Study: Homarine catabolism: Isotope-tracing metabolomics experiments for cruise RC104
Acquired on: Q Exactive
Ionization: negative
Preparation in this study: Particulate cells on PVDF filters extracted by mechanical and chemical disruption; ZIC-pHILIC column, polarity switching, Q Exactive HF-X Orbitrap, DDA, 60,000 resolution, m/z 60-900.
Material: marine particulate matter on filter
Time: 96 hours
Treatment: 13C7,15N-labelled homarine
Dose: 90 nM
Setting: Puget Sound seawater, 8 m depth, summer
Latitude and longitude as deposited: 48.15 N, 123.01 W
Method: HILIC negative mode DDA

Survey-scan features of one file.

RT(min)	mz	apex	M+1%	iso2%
15.49	292.9135	1.7e4	-	-
15.49	201.0772	1.6e4	-	-
15.49	158.9336	1.4e4	-	-
15.49	158.0461	1.4e4	-	-
15.55	61.0360	3.1e4	-	-
15.57	61.0169	9.4e4	-	-
15.57	234.9226	2.9e4	-	-
15.57	165.0771	1.8e4	-	-
15.57	270.0654	1.4e4	-	-
15.59	61.1150	6.3e4	-	-
15.59	226.8850	1.4e4	-	-
15.59	254.9183	1.4e4	-	-
15.64	215.9929	1.9e4	-	-
15.64	212.0258	1.8e4	-	-
15.66	84.0271	1.5e4	-	-
15.68	212.0171	3.2e4	-	-
15.68	61.0255	1.5e4	-	-
15.68	118.0034	1.5e4	-	-
15.68	256.9463	1.5e4	-	-
15.68	115.0024	1.3e4	-	-
15.70	94.9917	6.1e4	-	-
15.74	128.9668	4.4e4	-	-
15.74	69.0081	1.9e4	-	-
15.76	211.9122	3.8e4	-	-
15.76	212.0187	2.9e4	-	-
15.76	212.1321	2.9e4	-	-
15.76	212.2362	2.7e4	-	-
15.76	212.2374	2.2e4	-	-
15.76	253.9215	1.4e4	-	-
15.79	61.0167	8.3e4	-	-
15.81	61.0006	1.1e5	-	-
15.81	61.1150	9.0e4	-	-
15.81	212.8744	4.7e4	-	-
15.81	211.2785	4.5e4	-	-
15.81	61.0360	3.5e4	-	-
15.81	71.0125	1.6e4	-	-
15.81	158.9552	1.4e4	-	-
15.83	284.2673	1.8e4	-	-
15.83	63.9912	1.5e4	-	-
15.87	134.9600	1.7e4	-	-
15.87	96.9526	1.5e4	-	-
15.89	308.8910	1.5e4	-	-
15.91	131.0351	6.9e4	-	-
15.91	212.1305	3.4e4	-	-
15.91	96.9103	1.9e4	-	-
15.91	117.0194	1.4e4	-	-
15.95	137.9397	3.2e4	-	-
15.98	96.9648	1.8e4	-	-
16.00	61.1150	8.3e4	-	-
16.00	78.9577	5.5e4	-	-
16.00	125.8990	2.0e4	-	-
16.02	206.1623	1.7e4	-	-
16.02	204.0881	1.3e4	-	-
16.08	121.0281	2.9e4	-	-
16.08	160.0618	1.4e4	-	-
16.08	62.9992	1.4e4	-	-
16.09	61.0168	8.3e4	-	-
16.09	94.0033	2.5e4	-	-
16.09	61.0364	2.0e4	-	-
16.09	164.0819	1.5e4	-	-
16.09	67.0288	1.5e4	-	-
16.12	152.9261	2.2e4	-	-
16.12	108.0383	2.0e4	-	-
16.14	150.9583	4.4e4	-	-
16.16	131.0350	8.5e4	-	-
16.16	151.0614	1.7e4	-	-
16.19	61.0168	1.0e5	-	-
16.19	99.9244	3.2e4	-	-
16.19	90.9755	1.3e4	-	-
16.21	61.0165	9.4e4	-	-
16.21	121.0281	3.1e4	-	-
16.21	211.9114	2.9e4	-	-
16.21	212.2360	2.9e4	-	-
16.23	94.9917	7.2e4	-	-
16.23	141.0002	6.8e4	-	-
16.25	206.1622	1.5e4	-	-
16.27	211.2789	4.6e4	-	-
16.27	212.2372	2.5e4	-	-
16.27	161.0458	2.3e4	-	-
16.27	254.9182	1.7e4	-	-
16.27	125.8986	1.6e4	-	-
16.27	76.0027	1.6e4	-	-
16.29	61.0259	1.5e4	-	-
16.31	212.0544	8.7e4	-	-
16.31	143.9145	4.0e4	-	-
16.31	150.9583	3.6e4	-	-
16.35	61.0007	1.1e5	-	-
16.35	147.0665	6.6e4	-	-
16.35	93.0081	5.4e4	-	-
16.35	119.0238	4.9e4	-	-
16.35	146.0712	4.8e4	-	-
16.35	96.0554	4.6e4	-	-
16.35	160.0506	4.6e4	-	-
16.35	116.0241	4.5e4	-	-
16.35	173.0459	3.3e4	-	-
16.35	89.0132	3.1e4	-	-
16.35	132.0191	2.1e4	-	-
16.35	205.0725	2.0e4	-	-
16.35	95.0601	1.9e4	-	-
16.38	121.0282	4.1e4	-	-
